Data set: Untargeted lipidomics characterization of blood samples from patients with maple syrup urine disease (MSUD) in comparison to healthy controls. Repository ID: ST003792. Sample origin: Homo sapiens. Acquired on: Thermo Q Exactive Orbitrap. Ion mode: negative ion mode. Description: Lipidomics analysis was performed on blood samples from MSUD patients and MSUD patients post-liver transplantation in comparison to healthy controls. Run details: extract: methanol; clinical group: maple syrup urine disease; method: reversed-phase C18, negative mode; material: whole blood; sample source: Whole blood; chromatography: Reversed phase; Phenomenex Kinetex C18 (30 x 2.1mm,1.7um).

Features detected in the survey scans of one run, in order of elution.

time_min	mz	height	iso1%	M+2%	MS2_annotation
2.66	830.5192	3.3e5	50	-
2.67	720.8971	6.7e5	74	-
2.67	812.5087	4.8e5	45	-
2.67	868.5343	2.4e5	55	-
2.68	283.2640	1.3e8	20	2
2.68	567.5356	2.5e6	40	9
2.68	365.2672	2.0e6	22	-
2.68	613.5597	1.8e6	50	12
2.68	589.5177	8.4e5	36	-
2.68	201.9282	6.0e5	-	-
2.69	746.4981	5.8e5	40	10	C39H73NO10P-
2.69	874.5815	4.4e5	47	-
2.69	870.5500	2.4e5	-	-
2.71	772.5135	7.1e5	49	-	C41H75NO10P-
2.71	359.2957	3.2e5	22	-
2.71	309.2800	3.5e6	22	2
2.72	417.3223	1.0e6	26	-
2.72	814.5242	8.0e5	50	24
2.72	872.5659	2.8e5	49	-
2.72	771.5020	2.5e5	-	-
2.74	468.2388	3.3e5	42	-
2.76	824.5087	5.2e5	48	-
2.76	850.5240	2.2e5	55	-
2.76	826.5245	1.1e6	48	20	C44H77NO11P-
2.76	796.5138	5.5e5	47	-
2.76	770.4982	5.3e5	-	-
2.76	852.5393	2.4e5	-	-
2.76	335.2957	2.2e5	24	-
2.78	397.3323	7.4e5	26	-
2.78	297.2798	4.8e5	20	-
2.78	917.4790	2.4e5	99	-
2.79	901.6653	2.8e5	48	18
2.81	876.5974	9.7e5	49	15	C44H84NO10P [M+CH3COO]-
2.81	940.4814	2.4e5	121	-
2.82	1141.0912	1.5e6	31	6
2.82	607.4219	6.5e5	42	8
2.82	1144.0646	4.7e5	32	-
2.82	1241.0518	2.8e5	41	-
2.82	1127.0749	2.8e5	29	-
2.82	635.0735	2.2e5	-	-
2.83	832.5711	1.2e6	47	-	C44H83NO11P-
2.83	830.5559	7.0e5	48	-
2.84	757.9157	9.0e5	83	-
2.84	375.2937	4.0e5	-	-
2.84	557.4575	3.8e5	40	-
2.84	856.5705	3.2e5	49	-
2.84	854.5546	2.4e5	51	-
2.85	854.4980	1.5e6	58	-
2.85	705.5193	7.4e5	40	-
2.85	798.5292	7.3e5	48	26
2.85	411.3480	3.4e5	27	-
2.85	730.5032	2.5e5	42	-
2.85	858.5859	2.5e5	45	-
2.86	830.4982	2.1e6	52	-	C46H74NO10P [M-H]-
2.86	1151.7058	1.6e6	68	25
2.86	794.5095	1.1e6	44	-
2.86	329.2882	6.3e5	23	-
2.88	482.2545	1.2e6	54	-
2.88	754.5030	5.8e5	48	-
2.88	756.5182	4.1e5	43	-
2.88	824.5083	3.0e5	45	-
2.88	965.5164	2.5e5	54	16
2.90	311.2957	2.2e6	24	-
2.90	679.3173	8.3e5	-	-
2.90	731.5350	7.9e5	36	-
2.90	778.5129	6.4e5	48	91
2.91	337.3114	7.9e5	22	-
2.91	834.5844	3.8e5	43	15
2.92	389.3094	5.3e6	24	3
2.92	806.4986	9.9e5	-	-
2.92	807.5025	8.9e5	-	-
2.92	856.5106	4.0e5	-	-
2.92	881.5188	3.4e5	61	-
2.93	459.3270	3.8e6	34	6
2.93	719.5349	4.2e5	44	11
2.94	857.5187	8.3e6	52	-
2.94	833.5186	5.2e6	-	-	PI 34:2, C43H79O13P [M-H]-
2.94	777.5767	3.9e5	42	-
2.94	732.5171	2.2e5	52	-
2.95	782.4983	2.6e6	47	-
2.95	832.5138	1.5e6	-	-
2.95	860.6009	3.1e5	52	19
2.95	758.4979	2.9e5	43	15
2.96	883.5345	3.3e6	52	-	PI 38:5, C47H81O13P [M-H]-
2.96	580.3394	1.1e6	39	-
2.96	425.3638	7.5e5	26	-
2.96	782.5340	4.9e5	-	-
2.96	363.3270	2.4e5	25	-
2.96	859.5315	2.1e6	48	-
2.97	808.5139	1.2e7	50	-	C44H75NO10P-
2.97	1179.7371	4.1e5	73	26
2.97	830.4960	3.9e5	46	-
2.98	784.5127	1.1e6	44	-	PS 36:3, C42H76NO10P [M-H]-
2.98	461.3636	4.0e5	39	-
2.98	1123.0801	3.1e5	33	-
2.99	733.5507	1.9e7	45	11
2.99	796.5138	1.2e6	46	-
2.99	871.5343	8.7e5	50	16	PI 37:4, C46H81O13P [M-H]-
2.99	659.5122	7.6e5	-	-
2.99	719.4661	6.8e5	44	-
2.99	815.5541	4.4e5	-	-
2.99	719.5344	3.4e5	51	13
2.99	645.4503	3.4e5	43	-
2.99	783.5376	2.7e5	-	-
2.99	847.5345	2.4e5	-	-
2.99	449.2945	2.3e5	38	-
3.00	734.4988	4.1e5	45	-
3.00	439.3792	3.7e5	34	-
3.01	564.3441	8.7e6	37	8
3.01	671.4660	5.8e6	41	11	PA 34:2, C37H69O8P [M-H]-
3.01	695.4659	3.6e6	46	-	PA 36:4, C39H69O8P [M-H]-
3.01	845.5067	7.1e5	59	-
3.01	519.3478	5.0e5	42	9
3.01	822.5293	3.3e5	35	-
3.03	834.5290	2.7e7	56	-	C46H78NO10P [M-H]-
3.03	759.5658	9.6e6	44	-
3.03	760.5145	2.6e6	47	14
3.03	721.4804	8.0e5	49	-	PA 38:5, C41H71O8P [M-H]-
3.03	747.5188	5.7e5	61	-	PG 34:1, C40H77O10P [M-H]-
3.03	909.5491	5.5e5	60	-	PI 40:6, C49H83O13P [M-H]-
3.03	1225.7428	4.7e5	58	-
3.03	1285.7631	3.7e5	70	-
3.03	685.5287	3.0e5	63	-
3.03	856.5131	2.6e5	-	-
3.05	810.5292	1.4e8	51	14
3.05	885.5498	4.6e7	52	16
3.05	861.5497	5.5e6	53	-	PI 36:2, C45H83O13P [M-H]-
3.05	697.4815	1.6e6	47	13	PA 36:3, C39H71O8P [M-H]-
3.05	832.5113	1.2e6	52	-
3.05	202.6342	2.8e5	15	-
3.06	786.5292	9.7e6	48	-
3.06	911.5647	1.0e6	53	-
3.06	1499.0799	5.2e5	-	-
3.06	926.4698	3.1e5	89	64
3.06	910.4565	2.6e5	60	31
3.07	747.5661	6.6e6	47	12
3.07	339.3266	6.6e5	-	-
3.07	779.5923	4.1e5	-	-
3.07	312.1721	4.0e5	-	-
3.07	445.3686	3.1e5	-	-
3.07	679.4712	2.8e5	53	-
3.07	785.5815	2.6e5	-	-
3.09	836.5440	2.1e7	55	-
3.09	888.5659	2.4e6	37	10
3.09	647.4657	8.8e5	37	-
3.09	365.3423	7.5e5	27	-
3.09	774.5300	6.7e5	41	-	PS 35:1, C41H78NO10P [M-H]-
3.09	777.5768	6.4e5	63	-	C39H79N2O7P [M+CH3COO]-
3.09	811.9628	5.8e5	94	-
3.09	1082.6839	4.6e5	64	-
3.09	773.5343	4.5e5	-	-
3.09	705.4863	4.1e5	39	-
3.09	681.4868	4.0e5	46	-
3.09	858.5253	3.7e5	-	-
3.09	798.9556	2.2e5	91	-
3.10	673.4814	8.9e6	41	10
3.10	813.5447	7.4e6	-	-
3.10	814.5585	3.7e6	37	-
3.10	824.5445	9.8e5	50	-	C45H79NO10P-
3.10	710.4785	4.7e5	-	-
3.10	773.5817	4.2e5	-	-
3.10	453.3949	3.1e5	27	-
3.10	760.4877	2.3e5	-	-
3.11	762.5315	7.1e6	48	19
3.11	794.5337	4.1e5	52	-
3.11	820.5498	3.4e5	49	-
3.11	686.4777	2.8e5	57	-
3.11	747.4971	2.7e5	65	-
3.12	761.5815	9.8e7	47	12
3.12	920.6316	4.0e6	50	17
3.12	687.5430	3.6e6	42	10
3.12	863.5654	3.3e6	-	-
3.12	723.4970	2.3e6	45	-
3.12	913.5810	1.6e6	61	20	PI 40:4, C49H87O13P [M-H]-
3.12	860.6094	1.3e6	42	12
3.12	796.5495	1.1e6	48	-
3.12	737.5372	6.1e5	30	-
3.12	1376.0476	3.8e5	93	-
3.14	788.5456	3.4e7	46	25
3.14	838.5596	2.7e7	51	-
3.14	699.4972	3.4e6	37	-	PA 36:2, C39H73O8P [M-H]-
3.14	786.5046	7.4e5	-	-	C43H74NNaO8P-
3.16	864.5750	9.7e6	55	-
3.16	787.5972	8.1e6	46	-
3.16	812.9704	2.5e6	86	-
3.16	736.4929	1.5e6	42	-	PE 36:5, C41H72NO8P [M-H]-
3.16	799.9622	1.0e6	-	-
3.16	353.3425	2.4e5	-	-
3.18	816.5762	1.5e8	49	-	PC 34:2, C42H80NO8P [M+CH3COO]-
3.18	762.5079	9.8e7	48	-	PE 38:6, C43H74NO8P [M-H]-
3.18	840.5752	4.4e7	51	-
3.18	688.4923	1.5e7	-	-
3.18	775.5973	4.1e6	42	-
3.18	758.5791	3.9e6	-	-
3.18	802.5606	3.8e6	46	-	C43H81NO10P-
3.18	712.4923	3.4e6	45	-	PE 34:3, C39H72NO8P [M-H]-
3.18	707.5024	1.3e6	-	-
3.18	141.0156	9.9e5	-	-
3.18	726.5099	9.6e5	-	-
3.18	725.5151	7.9e5	-	-
3.18	890.5907	7.8e5	59	-
3.18	822.5653	7.6e5	59	-
3.18	826.5591	6.8e5	60	-
3.18	798.5636	5.2e5	-	-
3.18	852.5746	5.0e5	45	-
3.18	794.5316	4.5e5	-	-
3.18	733.5200	4.2e5	-	-
3.18	709.5179	2.8e5	-	-
3.18	683.5014	2.4e5	-	-
3.18	158.9379	2.3e5	-	-
3.20	738.5082	2.2e8	46	-
3.20	714.5081	5.7e7	44	-
3.20	720.4976	1.1e7	46	-
3.20	866.5905	8.9e6	52	-	C48H86NO10P [M-H]-
3.20	701.5127	3.7e6	41	-
3.20	325.1842	3.2e6	20	-
3.20	311.1686	3.1e6	22	4
3.20	708.4994	2.1e6	-	-
3.20	339.1998	2.0e6	22	-
3.20	297.1528	1.1e6	-	-
3.20	696.4972	9.3e5	-	-
3.20	778.5605	7.3e5	33	-
3.20	158.9743	6.6e5	-	-
3.20	794.5722	6.3e5	-	-
3.20	676.4993	5.5e5	-	-
3.20	828.5751	5.1e5	50	-
3.20	265.1478	5.0e5	-	-
3.20	898.5789	4.9e5	-	-
3.20	303.2328	4.9e5	-	-
3.22	764.5225	6.4e7	49	-
3.22	842.5904	2.7e7	51	15
3.22	824.5811	2.5e6	54	-
3.22	367.3580	1.1e6	-	-
3.22	854.5907	9.4e5	48	-	C46H84NO8P [M+HCOO]-
3.22	1474.0761	8.7e5	71	-
3.22	535.4067	2.3e5	-	-
3.24	789.6127	2.0e7	49	13	C43H86N2O8P-
3.24	746.5131	1.5e7	48	-
3.24	826.5962	4.0e6	53	15	C46H85NO9P-
3.24	813.9779	3.0e6	92	-
3.24	830.5913	2.7e6	51	-	PC 35:2, C43H82NO8P [M+CH3COO]-
3.24	800.5810	2.5e6	-	-
3.24	850.5965	8.3e5	48	-
3.24	815.4825	7.1e5	-	-
3.26	818.5914	8.7e7	50	14
3.26	722.5130	6.0e7	46	13
3.26	772.5284	5.3e6	48	-
3.26	892.6072	2.4e6	51	-
3.26	690.5080	2.3e6	43	-	PE 32:0, C37H74NO8P [M-H]-
3.26	815.6287	2.1e6	-	-
3.26	852.6119	1.8e6	54	-
3.26	752.5227	1.5e6	-	-
3.26	728.5243	7.9e5	-	-	C40H76NO8P [M-H]-
3.26	900.5935	4.3e5	-	-
3.26	822.6037	3.7e5	-	-
3.28	716.5235	7.0e7	44	11
3.28	748.5282	3.7e7	48	-
3.28	868.6071	1.5e7	52	-
3.28	790.5363	3.9e6	50	-
3.28	698.5131	3.3e6	-	-
3.28	1476.0993	1.4e6	95	42
3.28	841.6440	8.9e5	-	-
3.28	806.5896	7.1e5	60	-
3.28	760.5282	6.7e5	-	-
3.28	1393.8552	6.7e5	-	-
3.28	381.3736	3.0e5	37	-
3.30	766.5390	5.7e7	48	13
3.30	844.6071	4.3e7	51	-
3.30	742.5393	3.6e7	46	-
3.30	792.5533	6.3e6	49	-	PE 40:5, C45H80NO8P [M-H]-
3.30	736.5288	4.7e6	48	14
3.30	832.6069	2.4e6	51	14
3.30	894.6221	1.4e6	51	-
3.30	1484.0695	1.1e6	105	-
3.30	1460.0687	7.7e5	-	-
3.30	803.6299	5.0e5	-	-
3.30	1468.0694	4.1e5	-	-
3.32	596.5258	1.1e7	-	-
3.32	870.6211	7.9e6	52	15	C48H89NO10P-
3.32	804.6118	4.0e6	49	-
3.32	533.4061	2.7e6	39	-
3.32	802.5966	2.3e6	39	-
3.32	730.5392	2.0e6	-	-	PE 35:1, C40H78NO8P [M-H]-
3.32	762.5438	1.5e6	52	-
3.32	855.6646	7.4e5	52	-
3.32	473.3848	6.5e5	41	-
3.32	582.5102	5.5e5	-	-
3.32	1494.0853	3.3e5	-	-
3.32	829.6478	3.0e5	-	-
3.32	695.5473	2.2e5	-	-
3.34	700.5288	2.2e7	42	11	C39H75NO7P-
3.34	774.5443	1.8e7	50	-
3.34	817.6444	6.8e6	50	11
3.34	1395.8719	5.8e6	87	-
3.34	821.6108	3.9e6	30	7
3.34	1369.8565	2.8e6	81	34
3.34	854.6273	2.0e6	48	-
3.34	1335.8504	1.9e6	81	-
3.34	896.6366	1.1e6	45	-
3.34	830.6274	9.9e5	46	-
3.34	1309.8343	8.3e5	74	-
3.34	395.3891	4.8e5	-	-
3.34	800.5588	2.8e5	61	-
3.34	858.6207	2.2e5	-	-
3.37	750.5444	1.0e8	48	17
3.37	595.5420	3.1e7	40	-
3.37	776.5596	2.7e7	49	-
3.37	869.6754	2.5e7	55	-
3.37	846.6226	2.4e7	50	15
3.37	726.5446	1.1e7	44	-	C41H78NO7P [M-H]-
3.37	843.6598	1.0e7	54	-
3.37	794.5706	6.5e6	51	14
3.37	598.5170	3.7e6	-	-
3.37	581.5267	7.7e5	-	-
3.37	795.6368	7.3e5	48	-
3.37	1496.1050	5.6e5	-	-
3.37	610.5417	4.1e5	51	-
3.37	880.6441	3.8e5	35	-
3.37	728.5944	2.2e5	40	-
3.39	744.5551	3.0e7	44	11
3.39	764.5598	2.9e6	50	16	C44H80NO7P [M-H]-
3.39	770.5711	2.0e6	50	-	PE 38:2, C43H82NO8P [M-H]-
3.39	1048.7584	2.0e6	70	-
3.39	675.5203	1.8e6	43	-
3.39	714.5447	1.7e6	-	-	C40H78NO7P [M-H]-
3.39	1383.8722	8.1e5	69	-
3.39	873.6422	7.7e5	-	-
3.39	158.9743	5.8e5	-	-
3.39	593.3727	3.6e5	48	-
3.41	1397.8877	1.7e7	80	36
3.41	857.6756	6.8e6	53	-
3.41	1337.8665	5.2e6	74	34
3.41	1030.7410	4.6e6	59	-
3.41	831.6606	2.5e6	49	-
3.41	806.6286	1.9e6	-	-
3.41	1004.7248	1.3e6	-	-
3.41	970.7185	1.1e6	-	-
3.41	802.5747	8.5e5	51	-
3.41	1423.9036	7.1e5	74	-
3.41	155.3247	6.1e5	-	-
3.41	883.6951	4.9e5	-	-
3.41	887.6857	4.8e5	52	-
3.41	601.5162	4.8e5	-	-
3.41	882.6592	4.7e5	-	-
3.41	1414.8868	3.1e5	116	-
3.43	778.5756	4.9e7	52	21
3.43	845.6755	3.6e7	53	14
3.43	728.5601	2.4e7	46	13
3.43	651.5207	5.9e6	-	-
3.43	676.5886	1.1e6	-	-
3.43	1076.7866	3.3e5	71	-
3.45	871.6911	8.9e7	56	-
3.45	623.5733	2.8e7	-	-
3.45	897.7069	3.4e6	58	-
3.45	769.6230	3.0e6	53	-
3.45	804.5911	2.9e6	56	-	C47H84NO7P [M-H]-
3.45	797.6521	2.3e6	53	-
3.45	702.6028	1.8e6	45	-
3.45	754.5754	1.8e6	47	-	C43H82NO7P [M-H]-
3.45	1194.8089	1.5e6	70	-
3.45	599.5290	1.5e6	-	-
3.45	609.5577	1.2e6	-	-
3.45	547.4219	6.7e5	43	-
3.45	953.6946	6.1e5	64	-	C51H99N2NaO10P-
3.45	772.5849	5.2e5	-	-
3.45	1411.9031	4.3e5	-	-
3.45	743.6077	4.0e5	-	-
3.45	875.6678	4.0e5	-	-
3.45	908.6751	2.2e5	-	-
3.45	927.6800	2.1e5	-	-
3.47	885.7072	3.0e6	58	-
3.47	627.5207	1.4e6	-	-
3.47	868.6886	9.0e5	-	-
3.47	891.7162	5.4e5	-	-
3.47	638.5729	2.8e5	-	-
3.49	859.6913	1.6e7	51	15	SM 42:1;O2, C47H95N2O6P [M+HCOO]-
3.49	678.6043	8.3e6	45	-
3.49	1032.7565	3.9e6	60	-
3.49	806.6070	2.3e6	51	-
3.49	703.5522	2.1e6	50	-
3.49	653.5903	1.7e6	-	-
3.49	681.5789	1.7e6	-	-
3.49	756.5905	1.7e6	47	-
3.49	1425.9193	1.2e6	77	-
3.49	972.7346	1.0e6	58	-
3.49	889.7016	8.4e5	51	-
3.49	664.5889	5.4e5	-	-
3.49	665.5366	3.6e5	-	-
3.49	639.5203	3.1e5	-	-
3.49	988.7738	3.0e5	-	-
3.49	629.5485	2.4e5	-	-
3.51	873.7066	1.2e8	55	16
3.51	704.6200	3.1e7	49	-
3.51	644.5982	3.4e6	-	-	C42H78NO3-
3.51	799.6678	3.0e6	52	14
3.51	707.5940	2.4e6	-	-
3.51	690.6043	2.2e6	49	-	C43H80NO5-
3.51	832.6225	1.5e6	52	-
3.51	680.5763	1.4e6	-	-
3.51	734.6312	1.1e6	51	-
